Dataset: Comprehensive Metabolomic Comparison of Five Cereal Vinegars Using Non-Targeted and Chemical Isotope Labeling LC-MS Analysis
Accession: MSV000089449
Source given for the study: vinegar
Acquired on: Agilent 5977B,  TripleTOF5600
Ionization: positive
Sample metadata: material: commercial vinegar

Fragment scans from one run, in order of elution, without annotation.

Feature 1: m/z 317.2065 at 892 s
69.0721:8 74.0627:2 82.9947:2 84.0820:5 86.0964:65 132.1110:5 153.1004:4 158.1192:100 185.0438:4 189.0905:6 202.1081:6 205.0918:3 225.1531:5 229.0175:13 236.1237:5

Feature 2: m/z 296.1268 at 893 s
53.0422:2 56.9661:4 59.0507:7 81.0347:100 91.0536:14 115.0479:6 120.0426:3 149.0217:7 149.0898:10 158.1007:7 183.0794:4 196.1136:16 198.0919:40 203.0395:16

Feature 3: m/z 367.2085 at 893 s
70.0681:4 84.0426:1 116.0689:1 133.0378:1 159.0918:3 169.0682:6 170.0652:1 174.0553:3 176.1072:5 186.0983:3 190.0747:2 190.0941:2 202.9902:1 203.1089:2 209.1161:1 268.0696:1 270.1149:3 349.1640:19 349.2044:11 367.2054:100

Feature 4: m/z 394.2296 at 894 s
70.0665:2 116.0691:2 120.0466:1 120.0868:1 121.0801:2 121.0964:1 136.0762:2 140.0659:3 148.0404:3 164.0588:1 166.0887:1 182.0787:15 203.0959:2 211.0934:2 231.1081:2 235.1154:2 235.1360:6 243.1138:2 281.1447:83 289.0900:2 348.1048:1 348.2009:2 349.1232:2 358.2398:2 376.1833:3 394.2263:100

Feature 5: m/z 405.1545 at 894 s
145.0679:22 153.0543:23 161.0554:18 167.0725:37 177.0575:22 191.0677:14 194.0657:14 195.0843:17 203.0598:15 218.0869:12 237.0903:13 251.0756:31 260.0969:13 267.0673:20 268.0734:17 281.0720:14 283.0920:27 294.0832:14 297.1176:18 301.0709:50 315.1269:62 316.0956:63 325.1072:48 339.0851:15 341.1465:15 357.1314:100 364.0556:16 369.1450:51

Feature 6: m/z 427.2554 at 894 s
84.0472:27 86.0988:52 99.0449:7 102.0586:10 116.0691:21 119.0486:21 131.0497:11 132.1034:59 136.0723:100 164.1071:19 197.1022:7 197.1269:65 197.1467:14 203.1378:87 216.1074:50 229.1509:15 235.1057:8 321.2290:35 367.0817:9 381.1421:14 409.0930:40 409.1381:59 409.1986:20 427.2527:56

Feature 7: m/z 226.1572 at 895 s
55.9376:4 71.0842:1 77.0353:3 77.0424:3 91.0567:2 94.0271:2 95.0150:33 112.0364:3 112.0456:1 124.0422:6 126.0528:6 127.0553:1 128.0723:9 129.0668:3 156.0807:100 180.1039:15 193.9997:2 210.0243:7

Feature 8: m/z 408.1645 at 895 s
120.0801:3 129.0725:3 207.0692:3 210.0631:3 211.0752:4 213.0536:3 221.0731:3 228.0851:2 230.1089:3 238.0606:2 239.0685:11 241.0851:2 253.0879:7 255.0704:3 266.0515:2 266.0735:3 271.0966:36 281.0791:24 282.0965:3 283.0866:7 285.1170:3 294.0875:3 298.0793:6 313.1039:85 355.1162:100 373.1230:9 373.1381:4 390.2484:2

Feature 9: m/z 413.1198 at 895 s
72.0827:2 86.0949:4 121.0699:1 152.0710:3 155.0668:3 161.0583:3 162.0884:5 194.0961:6 203.0737:4 241.0797:8 249.0891:9 254.1600:6 265.0880:17 297.1477:5 308.1265:9 349.1574:2 395.2019:8 413.1213:100

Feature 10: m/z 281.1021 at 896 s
70.0664:9 133.0637:12 136.0530:6 138.1246:8 149.0193:16 150.0274:5 150.0733:5 151.0218:4 156.1377:100 160.0474:5 161.0573:25 162.9695:5 164.0468:5 166.1214:8 178.0584:7 179.0733:7 189.0576:6 192.0457:10 206.0650:9 207.0610:50 217.0791:5 221.0757:14 222.0867:41 231.0602:4 235.1130:5 237.1125:13 266.0733:5 281.1046:32

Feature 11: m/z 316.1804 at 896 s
57.0385:3 69.0744:8 70.0651:2 78.0462:2 86.0968:15 107.0532:3 107.0948:2 122.0275:5 123.0457:9 128.0643:7 128.1049:5 132.1021:2 135.0474:5 145.0685:3 145.1000:1 151.0354:7 167.0710:100 177.0893:8 185.0312:7 209.0841:10 212.0548:5 227.0905:10 270.1658:9 281.1439:2 283.0650:4 298.1471:5 298.1628:4 316.1811:27

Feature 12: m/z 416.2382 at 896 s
69.0728:12 70.0675:12 72.0837:54 86.1010:100 117.0737:8 132.0985:34 144.1030:18 162.0897:38 189.1236:61 194.1087:21 196.0641:42 197.0762:10 200.0781:42 203.0726:11 224.0605:22 228.1210:34 238.0880:69 257.1395:48 279.0618:50 282.1367:50 398.1417:89

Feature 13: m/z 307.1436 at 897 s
91.0557:5 115.0532:4 129.0689:4 130.0642:8 143.0749:7 156.0791:4 166.0644:6 167.0735:8 169.0701:5 188.0737:4 202.0753:6 204.0818:7 217.0922:14 218.0948:10 219.1033:9 228.0849:4 229.0803:4 230.0956:37 231.1109:8 234.1246:14 241.0885:4 242.0896:8 243.0997:20 243.1126:5 244.1101:100 272.1043:9 289.1530:6 290.1118:18

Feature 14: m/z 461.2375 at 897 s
86.1002:13 120.0818:40 132.0856:13 166.0848:42 171.0632:33 190.0766:4 197.1228:59 203.1411:4 237.1170:100 259.0816:5 294.0976:19 296.1596:24 296.1729:10 351.0785:48 351.0906:11 370.1434:16 379.1315:11 443.1967:36

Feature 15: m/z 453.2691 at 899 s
69.0713:2 70.0677:35 84.0459:4 86.0980:73 116.0719:100 120.0788:1 129.0643:2 141.0622:2 141.0712:2 152.1130:1 197.1283:29 208.0961:2 225.1239:9 229.1556:25 310.2076:8 338.2061:25 407.1970:2 435.1170:1 435.1588:2 435.2524:1 435.2966:3 453.2658:26

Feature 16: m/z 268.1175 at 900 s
65.0407:5 80.0458:3 82.0707:4 86.0974:4 92.0454:4 94.0652:13 105.0681:3 122.0651:5 124.0384:10 126.0524:5 134.0609:8 136.0770:4 137.0233:18 139.0523:5 148.1136:16 154.0533:22 155.0353:5 162.0522:6 162.0949:15 165.0201:4 166.0488:100 176.1039:6 180.0638:46 193.0912:2 194.1227:11 222.1115:75 250.1040:14 252.1436:5

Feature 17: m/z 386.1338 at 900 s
70.0694:14 86.1000:19 98.0624:11 128.0684:12 144.0947:17 149.1028:17 169.0765:52 175.1155:11 176.0271:15 183.0938:19 184.0741:47 193.0780:15 211.0828:100 222.0921:33 225.1172:12 227.0801:12 239.0779:100 243.1132:17 282.1317:14 287.0982:14 287.1613:21 287.1800:19 289.1035:21 289.1230:35 340.1381:46 368.1247:26 368.1707:21 368.3034:11

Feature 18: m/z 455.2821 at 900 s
69.0753:9 70.0676:13 72.0810:6 84.0473:7 86.0977:100 116.0677:18 117.0726:6 118.0832:7 132.1015:12 183.1113:26 183.1469:14 211.0944:6 211.1384:6 227.1365:15 227.1705:12 227.1821:6 229.1489:5 229.1647:6 231.0797:8 245.1824:48 279.1092:9 296.1900:22 324.1904:39 340.2515:7 383.1927:13 437.1738:16 437.2611:11 455.2867:8

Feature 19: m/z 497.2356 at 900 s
70.0700:26 110.0655:17 120.0767:5 143.0345:10 158.0627:5 174.0610:22 207.1048:6 207.1186:24 213.1148:18 235.1100:19 251.1004:20 263.1387:64 326.1126:8 350.1853:31 356.1552:31 477.2273:100 479.2436:27

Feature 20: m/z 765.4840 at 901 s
70.0680:1 84.0816:4 143.1129:1 143.1215:1 171.1130:5 175.1099:2 183.1386:2 183.1497:11 211.1423:12 282.1781:58 296.1862:3 353.2538:5 381.2484:100 385.2419:17 390.1957:5 391.1897:5 676.3753:2 676.4372:55

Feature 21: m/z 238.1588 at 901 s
139.0549:1 152.0630:2 165.0695:2 166.0668:2 167.0744:4 168.0792:2 179.0731:1 180.0798:2 191.0761:2 192.0801:2 193.0877:12 194.0950:13 195.1030:7 196.1130:1 204.0780:2 206.0957:17 207.1023:2 208.1119:2 220.1079:2 222.1261:100 223.1322:21 227.0948:2 238.1571:65

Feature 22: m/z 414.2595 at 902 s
69.0736:14 70.0658:60 86.0982:100 116.0745:24 137.1021:13 144.1039:46 145.1027:40 158.1144:83 160.1310:21 167.0704:14 186.1142:23 197.1183:43 210.0968:48 211.0820:24 221.0899:33 229.1497:25 239.0789:34 247.1488:9 248.0993:26 277.0769:9 294.1036:9 299.1933:29 368.1138:21 368.1314:11 371.2098:43 396.1366:11

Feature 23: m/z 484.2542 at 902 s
70.0657:13 86.1004:20 116.0725:16 144.0796:97 154.0501:9 154.0663:11 171.0951:95 180.1089:9 182.0599:37 198.0940:10 202.0363:20 212.0416:13 213.1315:15 226.1325:10 239.0822:11 255.3188:15 256.0981:48 256.1147:46 260.1128:7 268.0991:15 296.0885:40 309.0735:8 369.1847:100 375.1205:13 438.1468:10 466.1659:10 466.2680:15 484.2485:20

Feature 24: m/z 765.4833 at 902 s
58.0691:2 84.0808:3 84.0884:2 86.0986:1 143.1186:3 171.1018:2 171.1158:8 182.0783:1 183.1504:16 211.1416:14 225.1246:1 282.1818:65 296.2111:2 316.1436:2 353.2660:4 381.2525:100 385.2444:16 390.1995:7 391.1949:11 406.2149:1 407.2224:1 521.2783:3 591.3824:3 595.3657:4 676.4239:76 704.2726:4 721.3653:3 747.2758:4

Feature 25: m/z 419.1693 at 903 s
141.0687:16 143.0802:13 149.0212:27 153.0646:12 156.0549:20 159.0787:14 167.0654:12 169.0517:11 170.0708:37 173.0573:13 175.0717:19 183.0648:43 188.1454:10 189.0500:18 199.0777:10 216.0811:43 217.0872:26 218.0898:32 219.1011:71 231.0983:72 260.1150:10 307.1091:11 309.1082:16 337.1060:29 369.1359:22 401.1456:48 401.1668:100 419.1703:16

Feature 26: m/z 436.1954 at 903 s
128.0603:5 129.0685:4 144.0606:4 156.0586:7 159.0824:6 170.0714:10 171.0795:4 177.0625:4 178.0862:5 183.0675:9 187.0756:8 198.0665:5 203.0698:12 204.0831:4 205.0817:4 216.0759:6 217.0830:11 218.0923:14 219.0979:25 231.0996:24 305.0759:4 309.1078:6 322.0919:5 337.1122:7 369.1280:6 401.1552:100 418.2054:3 419.1667:20

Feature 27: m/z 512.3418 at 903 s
70.0678:14 86.0946:7 86.1007:2 157.1331:5 183.1468:37 185.1263:9 211.1430:41 212.0755:2 227.1756:4 231.1676:3 250.0727:2 282.1750:40 284.1967:6 302.2072:4 324.1467:2 353.1652:3 367.0856:4 367.2639:14 369.3035:7 395.2628:28 397.2744:2 406.1651:3 413.2802:9 415.2859:3 424.1911:3 466.1827:3 494.2939:2 512.3376:100

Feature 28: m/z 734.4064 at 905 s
86.1003:23 138.0564:10 144.1020:64 169.0958:15 243.1656:50 271.1609:83 299.0898:10 357.2222:21 385.1927:44 385.2128:69 390.1555:11 390.1817:50 390.2035:30 403.1907:17 428.2366:12 428.2614:6 448.1616:12 456.1973:24 456.2205:12 456.2319:12 456.2479:78 569.3184:100 569.3405:13 585.3253:7 603.3064:14 716.3185:30 716.3821:22 734.4127:87

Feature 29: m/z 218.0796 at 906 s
53.0418:4 55.0542:4 56.0532:1 57.0412:1 77.0405:6 81.0335:8 84.0807:13 91.0576:3 123.0445:12 128.1082:3 137.0971:4 144.0819:2 148.1170:4 156.1040:8 182.1168:8 200.1282:100

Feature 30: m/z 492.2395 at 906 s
72.0788:2 103.0583:8 105.0702:6 120.0774:21 131.0876:9 140.0726:6 166.0777:7 175.0734:14 178.0758:7 196.1285:11 303.1428:10 320.2607:100 474.2420:30 492.2463:36

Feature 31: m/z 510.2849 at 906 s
72.0788:3 86.0985:24 116.0758:4 120.0851:7 180.0757:9 198.0980:5 198.1456:37 238.1798:31 241.1440:8 241.1609:10 265.0915:11 265.1030:5 271.0436:22 296.1718:6 320.2544:71 338.2553:18 338.2792:100 367.1913:25 395.2314:13 492.1331:7 510.2791:96

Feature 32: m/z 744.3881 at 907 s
70.0710:3 86.0974:15 129.0709:5 147.0992:9 195.0815:4 240.0901:12 240.1051:4 244.1232:6 279.1337:100 296.0699:7 325.1870:12 353.1821:51 353.2132:5 392.2202:12 419.0925:5 438.2652:11 454.2275:8 458.1521:9 466.2404:11 466.2639:36 466.2982:13 582.2089:10 726.1912:11 735.9252:4 744.3862:58

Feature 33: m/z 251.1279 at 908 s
55.0613:4 59.0562:9 66.0461:6 67.0536:2 69.0736:2 79.0564:10 81.0355:7 81.0685:7 91.0490:5 91.0567:8 94.0392:25 95.0875:4 109.0684:4 122.0358:19 128.0644:2 131.0869:4 137.0594:100 153.0647:5 159.0151:7 179.0687:7 209.0856:3

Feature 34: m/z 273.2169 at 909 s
56.0513:1 57.0611:2 67.0556:1 69.0723:18 81.0705:1 86.0987:100 128.0625:2 143.0881:2 157.0903:1 160.1346:41 172.0846:2 199.1766:5 200.1082:7 215.0830:1 227.1686:3 238.1587:1 256.1710:3 273.2155:5

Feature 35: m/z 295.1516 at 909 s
55.0576:12 77.0446:15 79.0569:15 93.0698:16 163.0300:11 164.0686:43 193.0956:23 207.0354:66 233.1039:38 249.0873:39 249.1508:52 277.1357:14 295.1475:100

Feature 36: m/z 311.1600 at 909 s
67.0599:14 70.0682:11 79.0576:12 82.0671:4 83.0854:12 86.0979:12 102.0593:13 107.0847:23 109.1037:9 131.0868:25 151.0529:11 151.0737:11 151.0869:40 159.1147:44 165.0725:34 191.0664:6 207.0314:25 221.0963:26 225.1045:7 237.1590:27 251.0020:21 265.1213:100 265.1696:14 275.1974:29 283.1686:22 311.1587:31

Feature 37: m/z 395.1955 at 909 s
98.0595:10 120.0746:7 120.0836:14 128.1050:5 151.0695:21 152.0545:8 196.0689:12 196.0799:42 204.0967:12 209.0805:12 221.1319:12 235.0180:13 252.1156:13 277.0946:7 280.1098:14 292.0923:14 335.0962:4 342.2473:16 349.1430:8 349.1562:4 377.2571:16 395.1909:100

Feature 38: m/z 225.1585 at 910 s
55.0587:12 75.0276:7 77.0412:7 81.0557:4 81.0684:4 84.0839:6 91.0555:6 115.0479:5 120.0680:5 134.0137:2 138.9648:7 164.9691:3 165.0832:28 165.1344:15 166.9757:26 177.1371:14 177.9726:11 191.0193:9 192.9950:87 207.1516:44 209.0007:6 209.0259:100 225.1583:6

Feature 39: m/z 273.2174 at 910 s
56.0549:1 57.0601:2 69.0725:21 86.0979:100 128.0630:1 160.1333:43 199.1803:4 200.1041:2 256.1573:1 273.2177:4

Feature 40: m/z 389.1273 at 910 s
73.0473:45 74.0583:4 86.1043:13 129.0643:16 134.0922:17 137.0606:23 175.1256:13 207.0270:28 230.1483:22 233.1221:29 249.9867:15 250.9661:23 251.9668:61 258.0716:23 267.0053:24 268.0044:75 268.0198:16 282.0369:49 299.0664:8 311.1025:8 326.0819:26 328.0829:9 356.0675:100 372.1130:19

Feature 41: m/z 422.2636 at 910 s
86.0986:24 96.0448:6 143.0849:4 164.9065:8 168.1419:13 196.0562:8 197.1019:6 198.0740:6 199.0614:4 199.0733:4 211.1413:6 243.0867:44 244.0781:24 244.0990:36 251.1461:5 263.1120:10 263.1807:10 302.1421:8 309.1255:5 309.1875:10 378.1518:23 378.1664:6 379.1506:56 379.1743:12 394.1433:12 404.2262:30 404.2376:15 422.2610:100

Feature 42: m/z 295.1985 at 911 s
91.0582:2 96.0434:8 193.0974:6 220.0973:3 223.0804:10 295.1944:100

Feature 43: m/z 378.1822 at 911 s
70.0688:18 72.0829:15 86.0979:49 120.0782:71 128.1088:57 132.0850:17 143.0670:31 155.0720:17 156.1040:19 158.0944:100 162.1054:15 166.0878:99 167.0697:36 168.0741:12 168.0873:43 177.1041:48 184.0750:18 185.0779:23 196.0723:12 219.1354:31 221.0830:23 223.1084:54 230.0771:17 282.1361:29 310.1092:18 310.1271:24 360.1789:22 378.1852:20

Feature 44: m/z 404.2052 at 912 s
70.0647:7 72.0806:1 86.0971:3 112.0706:7 120.0768:1 140.0641:4 177.0629:1 196.0745:4 200.1270:3 263.1453:5 281.0492:1 344.1819:63 358.1287:5 358.1554:5 404.2091:100

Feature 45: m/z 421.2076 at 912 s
170.0660:2 171.0853:3 172.0835:9 198.0662:8 200.0863:3 226.0602:1 227.1745:2 243.0863:59 244.0918:11 257.0938:2 257.1177:2 278.1325:1 308.1238:1 360.1131:1 367.2518:2 378.1505:100 421.2073:26

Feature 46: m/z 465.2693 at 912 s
70.0666:39 144.1016:71 152.0770:2 177.0582:4 189.0506:2 197.1217:2 225.1297:6 241.1419:20 241.1548:100 245.0852:2 306.1452:13

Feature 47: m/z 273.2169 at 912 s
56.0544:1 57.0594:2 69.0718:17 86.0976:100 143.0926:1 160.1321:38 199.1800:4 200.1016:1 227.1800:1 256.1381:2

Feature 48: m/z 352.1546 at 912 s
84.9602:38 86.1057:3 137.0739:5 161.0583:6 161.1031:6 179.0462:6 183.9818:4 184.1053:3 193.0897:3 222.1215:8 253.1542:3 265.1224:86 282.1626:5 283.1212:10 283.1336:24 284.0931:2 306.1676:10 311.1227:100 329.1350:3 329.1499:2

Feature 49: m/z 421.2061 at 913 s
70.0652:2 120.0775:7 130.0612:1 166.0904:5 172.0895:6 172.1031:2 198.0533:2 198.0648:10 199.0804:5 200.0795:5 243.0863:76 244.0968:12 257.1057:6 313.1509:4 357.1535:1 359.1967:3 367.1764:3 375.1535:3 377.1584:2 378.1499:100 385.2413:3 403.1688:8

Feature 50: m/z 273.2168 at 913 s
57.0621:1 58.0689:1 67.0576:1 69.0717:14 86.0981:100 149.0632:1 160.1339:43 165.0753:1 199.1789:7 256.1653:3

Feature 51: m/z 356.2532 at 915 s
53.0393:1 70.0679:85 72.0841:7 73.0546:2 86.0953:13 95.0615:2 121.0724:3 134.0622:1 160.1308:20 169.1324:100 170.0534:3 183.1510:8 189.0926:1 196.0881:6 197.1265:36 197.1471:2 206.0795:3 208.0900:3 209.0888:3 259.2042:26 264.1412:3 284.1051:3 286.1128:2 292.1492:17 293.1184:2 320.1474:4 338.1680:11 356.2509:14
